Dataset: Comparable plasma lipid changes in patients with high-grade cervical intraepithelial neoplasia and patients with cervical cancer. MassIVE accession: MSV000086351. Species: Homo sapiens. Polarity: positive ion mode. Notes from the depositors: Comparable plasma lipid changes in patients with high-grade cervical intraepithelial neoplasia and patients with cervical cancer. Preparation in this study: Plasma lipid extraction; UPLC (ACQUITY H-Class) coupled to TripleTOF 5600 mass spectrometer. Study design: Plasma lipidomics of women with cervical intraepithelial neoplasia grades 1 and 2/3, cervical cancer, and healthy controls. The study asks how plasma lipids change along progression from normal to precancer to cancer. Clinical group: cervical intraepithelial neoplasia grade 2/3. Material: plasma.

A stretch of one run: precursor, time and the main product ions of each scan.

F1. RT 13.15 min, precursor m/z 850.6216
791.558 9
792.620 18
792.627 18
850.613 90
850.629 100

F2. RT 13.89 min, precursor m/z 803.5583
803.552 37
803.560 26
803.568 40
803.576 44
803.612 22
803.624 38
803.632 38
803.644 57
803.652 73
803.660 54
803.668 100
803.680 70
803.688 62
803.704 30

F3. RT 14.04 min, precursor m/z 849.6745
791.617 26
791.629 41
791.649 21
833.178 21
849.665 64
849.686 100

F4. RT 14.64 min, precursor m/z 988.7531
748.501 10
930.721 21
988.749 37
988.758 100

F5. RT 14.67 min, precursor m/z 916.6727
834.670 26
858.695 10
916.674 100

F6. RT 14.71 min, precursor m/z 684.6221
684.422 13
684.451 10
684.540 16
684.559 66
684.566 67
684.581 41
684.588 34
684.614 95
684.622 100
684.629 71
684.636 88
684.651 21
684.666 21
684.684 16

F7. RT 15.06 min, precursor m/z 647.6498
629.629 7
647.649 100
647.656 55

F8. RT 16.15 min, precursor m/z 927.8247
927.632 17
927.645 22
927.671 22
927.688 22
927.757 22
927.783 39
927.792 26
927.800 35
927.809 52
927.826 56
927.835 52
927.843 100
927.873 31
928.127 22

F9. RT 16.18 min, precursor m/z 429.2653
59.062 16
371.169 12
429.264 76
429.270 100

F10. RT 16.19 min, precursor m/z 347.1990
59.062 5
347.198 100
347.203 45

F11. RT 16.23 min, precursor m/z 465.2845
181.025 16
187.005 10
301.138 16
383.218 10
405.232 10
432.070 16
448.099 16
465.287 100

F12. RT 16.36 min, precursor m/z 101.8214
58.068 23
60.046 95
60.083 100
74.099 53
74.101 39

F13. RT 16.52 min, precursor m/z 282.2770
151.026 17
207.091 11
224.148 11
247.240 11
250.183 5
254.150 5
264.125 5
264.265 5
265.203 5
265.245 5
265.256 11
282.278 100

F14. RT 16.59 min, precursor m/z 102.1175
58.068 25
58.073 18
60.048 100
60.084 89
74.095 31
74.099 49
74.101 41

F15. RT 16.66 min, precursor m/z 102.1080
58.070 21
60.047 100
60.083 90
72.084 10
74.099 49

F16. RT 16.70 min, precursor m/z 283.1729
133.087 9
177.106 13
179.021 9
196.142 9
225.039 9
247.233 9
283.171 74
283.175 100

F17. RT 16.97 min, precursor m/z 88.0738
88.111 14
88.112 44
88.113 100
88.114 86
88.116 34

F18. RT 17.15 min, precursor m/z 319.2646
118.971 50
274.980 100

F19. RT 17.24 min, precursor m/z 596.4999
579.469 11
596.493 55
596.503 100

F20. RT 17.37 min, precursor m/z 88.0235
88.110 16
88.112 48
88.113 97
88.114 100
88.116 39
88.117 13

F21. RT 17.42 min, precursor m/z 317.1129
59.060 5
256.953 16
256.969 16
300.293 16
317.110 100

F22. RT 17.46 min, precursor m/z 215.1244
59.063 50
59.069 50
59.073 38
139.929 24
156.945 24
156.954 38
157.028 38
173.092 38
215.124 100
215.128 100

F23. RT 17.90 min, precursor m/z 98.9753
53.042 3
54.985 13
54.989 16
58.064 6
58.075 6
98.975 100

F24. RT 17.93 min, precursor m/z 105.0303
62.988 10
62.993 5
77.036 10
77.043 5
77.049 5
105.029 100
105.033 70

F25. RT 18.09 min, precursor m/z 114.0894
55.018 4
55.057 4
69.006 4
69.068 4
69.073 4
72.081 4
77.039 4
79.055 4
96.079 4
114.087 42
114.090 100

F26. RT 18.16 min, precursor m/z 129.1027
69.068 10
84.077 20
84.092 10
84.960 10
85.109 10
87.051 20
87.057 50
87.094 30
129.103 100

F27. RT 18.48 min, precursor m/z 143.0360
59.061 24
59.066 24
82.996 50
83.009 24
84.080 50
84.082 38
84.085 62
101.007 62
101.108 87
101.112 100
102.093 62
125.025 38

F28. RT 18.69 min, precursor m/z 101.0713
56.984 24
59.058 49
59.064 100
59.073 24
60.049 24
83.000 24
83.007 24
83.021 24
101.072 100

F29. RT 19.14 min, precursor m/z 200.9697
84.080 24
98.978 36
141.008 24
142.028 36
142.035 100
142.038 36
142.048 24
160.005 24
200.967 48

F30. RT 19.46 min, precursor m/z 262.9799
104.991 20
104.994 25
132.147 10
180.978 10
203.043 10
204.929 10
204.946 10
218.880 10
218.943 10
221.097 10
262.978 100

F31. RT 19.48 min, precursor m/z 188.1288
102.934 8
128.110 5
144.941 5
146.915 76
146.919 100
146.957 5
153.089 8
159.972 5
188.127 39
